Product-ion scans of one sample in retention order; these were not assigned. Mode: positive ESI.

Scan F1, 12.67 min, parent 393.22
95.0858 (1) 149.0231 (100) 150.0263 (15)
155.0103 (3) 167.0335 (7) 373.1974 (2)
375.2162 (5) 376.2190 (1) 391.2087 (17)
393.2254 (48)

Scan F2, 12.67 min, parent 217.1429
69.0705 (46) 83.0860 (30) 93.0703 (19)
95.0859 (23) 97.0651 (32) 97.1015 (31)
107.0858 (27) 135.1167 (100) 153.1271 (46)
178.0990 (100)

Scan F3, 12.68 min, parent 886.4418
146.0631 (19) 364.1923 (19) 392.1876 (65)
393.1906 (14) 477.2404 (19) 506.2667 (35)
507.2698 (10) 619.3512 (19) 750.3906 (100)
751.3927 (40)

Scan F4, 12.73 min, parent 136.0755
59.0498 (27) 81.0703 (7) 91.0546 (13)
93.0702 (5) 94.0655 (15) 95.0859 (7)
118.0652 (100) 119.0680 (10) 134.0811 (4)
136.0756 (92)

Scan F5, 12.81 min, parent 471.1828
195.0623 (81) 196.0657 (6) 213.0727 (56)
281.0986 (100) 282.1021 (16) 299.1090 (57)
300.1109 (7) 367.1349 (29) 385.1451 (22)
471.1819 (14)

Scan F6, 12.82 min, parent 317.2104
81.0703 (62) 86.0968 (100) 91.0546 (65)
95.0859 (73) 97.0650 (61) 105.0700 (81)
131.0853 (65) 163.1113 (67) 229.1340 (75)
239.1426 (79)

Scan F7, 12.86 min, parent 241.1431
69.0705 (7) 85.0652 (12) 111.0442 (16)
111.0806 (23) 113.0598 (100) 114.0631 (8)
121.1012 (15) 123.0805 (9) 177.1270 (13)
205.1218 (6)

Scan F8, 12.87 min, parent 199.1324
57.0706 (26) 69.0705 (17) 85.0652 (63)
95.0495 (10) 113.0598 (100) 128.9507 (7)
146.9612 (7) 153.1270 (10) 157.0834 (9)
181.1218 (8)

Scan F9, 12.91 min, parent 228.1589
85.0653 (28) 107.0858 (25) 109.0650 (74)
113.0598 (100) 123.0805 (39) 135.0803 (95)
147.1166 (30) 151.1115 (69) 175.1114 (31)
193.1220 (64)

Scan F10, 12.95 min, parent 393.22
95.0858 (1) 149.0230 (100) 150.0264 (15)
155.0097 (3) 167.0334 (6) 320.1962 (2)
348.1890 (1) 375.2140 (6) 391.2082 (11)
393.2247 (62)

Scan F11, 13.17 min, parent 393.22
95.0858 (1) 149.0230 (100) 150.0264 (14)
151.0279 (1) 155.0102 (3) 167.0333 (6)
263.1247 (2) 375.2145 (5) 391.2080 (7)
393.2247 (54)

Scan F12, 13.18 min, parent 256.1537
109.1013 (7) 135.1165 (5) 137.0959 (6)
161.0956 (19) 163.0749 (16) 179.1062 (100)
180.1096 (14) 181.0854 (22) 203.1061 (9)
221.1166 (9)

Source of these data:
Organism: Nostoc punctiforme
MS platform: Q Exactive
Preparation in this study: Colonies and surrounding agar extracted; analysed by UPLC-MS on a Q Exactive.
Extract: colony and surrounding agar
Genotype: wild type
Strain: ATCC 29133 (PCC 73102)
Medium: BG110 agar (no nitrogen)
Dataset: Nostoc punctiforme ATCC 29133
